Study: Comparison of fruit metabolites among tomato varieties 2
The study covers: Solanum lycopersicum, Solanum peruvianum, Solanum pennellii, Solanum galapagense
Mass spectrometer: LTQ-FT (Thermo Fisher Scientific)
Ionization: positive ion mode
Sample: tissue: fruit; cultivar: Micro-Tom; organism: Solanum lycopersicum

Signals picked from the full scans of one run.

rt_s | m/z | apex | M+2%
2136 | 819.415 | 7.2e3 | -
2136 | 782.503 | 6.5e3 | -
2140 | 235.164 | 3.9e3 | -
2142 | 249.206 | 3.6e4 | -
2142 | 540.621 | 8.6e3 | -
2142 | 324.207 | 5.6e3 | -
2142 | 376.023 | 4.9e3 | -
2144 | 143.118 | 1.2e4 | -
2144 | 625.360 | 9.8e3 | -
2144 | 1253.535 | 6.8e3 | -
2144 | 810.450 | 6.3e3 | -
2146 | 811.402 | 1.1e4 | -
2146 | 1101.734 | 6.8e3 | -
2146 | 781.541 | 6.0e3 | -
2148 | 379.039 | 6.0e4 | -
2148 | 142.098 | 2.3e4 | -
2148 | 253.086 | 2.1e4 | -
2148 | 607.266 | 1.4e4 | -
2148 | 343.267 | 7.2e3 | -
2150 | 378.020 | 6.7e3 | -
2150 | 810.951 | 5.9e3 | -
2150 | 376.050 | 5.8e3 | -
2152 | 264.217 | 9.5e3 | -
2152 | 782.622 | 5.1e3 | -
2154 | 381.036 | 1.9e4 | -
2154 | 761.574 | 6.3e3 | -
2154 | 380.043 | 5.7e3 | -
2156 | 249.206 | 3.7e4 | -
2156 | 378.047 | 6.3e3 | -
2158 | 518.325 | 4.2e4 | -
2158 | 610.274 | 3.0e4 | -
2158 | 309.998 | 1.6e4 | -
2158 | 308.001 | 1.5e4 | -
2158 | 518.317 | 1.1e4 | -
2158 | 198.185 | 9.3e3 | -
2158 | 811.384 | 7.7e3 | -
2158 | 1118.688 | 7.2e3 | -
2158 | 1123.642 | 5.7e3 | -
2160 | 266.233 | 3.7e4 | -
2160 | 376.042 | 3.6e4 | -
2160 | 324.207 | 7.2e3 | -
2162 | 143.118 | 8.1e3 | -
2164 | 236.178 | 5.0e3 | -
2166 | 1120.734 | 8.9e3 | -
2169 | 461.747 | 3.2e4 | -
2169 | 329.003 | 2.6e4 | -
2169 | 327.006 | 2.5e4 | -
2171 | 236.184 | 6.6e4 | -
2171 | 239.212 | 1.1e4 | -
2171 | 760.604 | 6.9e3 | -
2171 | 609.240 | 5.7e3 | -
2172 | 331.002 | 2.8e4 | -
2172 | 818.916 | 1.4e4 | -
2174 | 142.098 | 1.9e4 | -
2174 | 294.264 | 5.4e3 | -
2176 | 704.416 | 1.9e4 | -
2176 | 762.594 | 7.9e3 | -
2176 | 378.019 | 4.6e3 | -
2176 | 359.262 | 4.1e3 | -
2176 | 787.585 | 4.1e3 | -
2178 | 309.998 | 1.6e4 | -
2178 | 540.604 | 1.5e4 | -
2178 | 207.159 | 1.0e4 | -
2178 | 810.451 | 8.3e3 | -
2178 | 380.040 | 6.3e3 | -
2180 | 253.086 | 1.6e4 | -
2180 | 237.187 | 7.9e3 | -
2180 | 266.235 | 5.4e3 | -
2180 | 380.042 | 4.7e3 | -
2181 | 224.186 | 1.0e4 | -
2181 | 811.903 | 5.7e3 | -
2181 | 761.574 | 5.5e3 | -
2183 | 810.382 | 1.2e4 | -
2183 | 269.810 | 8.1e3 | -
2185 | 757.561 | 1.0e4 | -
2185 | 780.574 | 5.5e3 | -
2187 | 142.098 | 2.1e4 | -
2187 | 539.619 | 1.1e4 | -
2187 | 1132.745 | 7.2e3 | -
2189 | 378.039 | 3.8e4 | -
2191 | 1101.660 | 1.1e4 | -
2191 | 730.540 | 7.8e3 | -
2193 | 470.358 | 1.1e4 | -
2193 | 610.214 | 6.3e3 | -
2197 | 611.274 | 6.0e3 | -
2197 | 378.019 | 5.9e3 | -
2199 | 518.326 | 1.5e4 | -
2199 | 782.503 | 5.6e3 | -
2199 | 1119.693 | 4.5e3 | -
2201 | 781.560 | 3.4e4 | -
2201 | 249.206 | 2.9e4 | -
2201 | 142.098 | 2.4e4 | -
2201 | 540.956 | 9.9e3 | -
2203 | 540.604 | 1.5e4 | -
2203 | 812.423 | 1.1e4 | -
2203 | 760.558 | 4.6e3 | -
2203 | 235.174 | 4.3e3 | -
2204 | 309.181 | 4.2e4 | -
2204 | 410.762 | 8.6e3 | -
2204 | 541.275 | 8.2e3 | -
2206 | 780.557 | 7.0e4 | -
2206 | 309.181 | 3.8e4 | -
2206 | 876.431 | 2.4e4 | -
2206 | 239.212 | 1.1e4 | -
2210 | 249.206 | 3.1e4 | -
2210 | 1118.686 | 7.3e3 | -
2210 | 610.304 | 6.9e3 | -
2212 | 198.185 | 8.8e3 | -
2212 | 345.282 | 6.7e3 | -
2213 | 540.939 | 1.6e4 | -
2213 | 649.360 | 9.9e3 | -
2213 | 1125.689 | 9.7e3 | -
2213 | 756.520 | 7.4e3 | -
2215 | 382.030 | 1.6e4 | -
2215 | 494.325 | 1.2e4 | -
2215 | 757.560 | 7.1e3 | -
2215 | 780.574 | 5.1e3 | -
2217 | 381.036 | 1.9e4 | -
2217 | 380.042 | 7.1e3 | -
2219 | 142.098 | 2.1e4 | -
2219 | 311.995 | 7.8e3 | -
2221 | 779.525 | 5.2e3 | -
2225 | 308.001 | 1.6e4 | -
2225 | 253.086 | 1.5e4 | -
2225 | 1139.618 | 5.4e3 | -
2225 | 781.528 | 4.8e3 | -
2225 | 380.043 | 4.6e3 | -
2227 | 236.184 | 5.7e4 | -
2227 | 1119.682 | 6.3e3 | -
2228 | 478.305 | 1.4e4 | -
2228 | 378.020 | 5.0e3 | -
2230 | 142.098 | 2.1e4 | -
2230 | 1141.663 | 8.1e3 | -
2230 | 778.559 | 4.7e3 | -
2232 | 355.369 | 2.1e4 | -
2235 | 540.956 | 7.5e3 | -
2235 | 1124.646 | 6.3e3 | -
2237 | 309.998 | 1.8e4 | -
2239 | 266.233 | 3.0e4 | -
2239 | 810.937 | 1.4e4 | -
2239 | 380.040 | 7.3e3 | -
2241 | 782.552 | 5.4e4 | -
2241 | 253.086 | 1.3e4 | -
2243 | 760.570 | 1.1e4 | -
2243 | 784.596 | 4.6e3 | -
2245 | 142.098 | 2.3e4 | -
2245 | 284.332 | 2.1e4 | -
2245 | 381.036 | 2.0e4 | -
2245 | 540.604 | 1.7e4 | -
2247 | 610.296 | 1.1e4 | -
2247 | 784.546 | 6.3e3 | -
2247 | 611.277 | 4.8e3 | -
2249 | 757.560 | 9.6e3 | -
2249 | 380.043 | 6.6e3 | -
2251 | 376.023 | 6.3e3 | -
2251 | 249.204 | 3.7e3 | -
2252 | 271.188 | 7.5e3 | -
2254 | 811.440 | 8.2e3 | -
2254 | 1139.615 | 5.8e3 | -
2256 | 780.540 | 1.3e4 | -
2256 | 785.582 | 1.3e4 | -
2256 | 790.562 | 1.1e4 | -
2256 | 143.118 | 8.9e3 | -
2256 | 812.421 | 7.2e3 | -
2256 | 1253.539 | 6.9e3 | -
2258 | 541.617 | 1.0e4 | -
2258 | 740.524 | 5.8e3 | -
2258 | 1132.746 | 5.6e3 | -
2260 | 359.750 | 1.0e4 | -
2260 | 343.267 | 8.1e3 | -
2262 | 782.551 | 5.6e4 | -
2262 | 783.591 | 1.5e4 | -
2262 | 269.809 | 9.6e3 | -
2262 | 215.849 | 8.1e3 | -
2262 | 235.176 | 7.3e3 | -
2262 | 541.274 | 6.2e3 | -
2262 | 810.607 | 5.8e3 | -
2262 | 610.305 | 5.8e3 | -
2264 | 540.623 | 7.1e3 | -
2264 | 758.574 | 5.7e3 | -
2264 | 810.952 | 5.6e3 | -
2266 | 308.001 | 1.5e4 | -
2266 | 760.570 | 1.2e4 | -
2266 | 1141.663 | 7.9e3 | -
2266 | 782.619 | 6.4e3 | -
2266 | 780.526 | 5.1e3 | -
2266 | 812.622 | 5.0e3 | -
2267 | 249.206 | 3.0e4 | -
2267 | 1118.688 | 1.0e4 | -
2267 | 788.613 | 7.2e3 | -
2267 | 376.022 | 5.8e3 | -
2267 | 540.964 | 4.9e3 | -
2269 | 478.287 | 2.2e4 | -
2271 | 379.039 | 6.4e4 | -
2271 | 382.030 | 1.4e4 | -
2271 | 539.614 | 1.4e4 | -
2271 | 343.267 | 1.0e4 | -
2271 | 378.020 | 5.9e3 | -
2273 | 782.552 | 6.0e4 | -
2273 | 811.402 | 1.2e4 | -
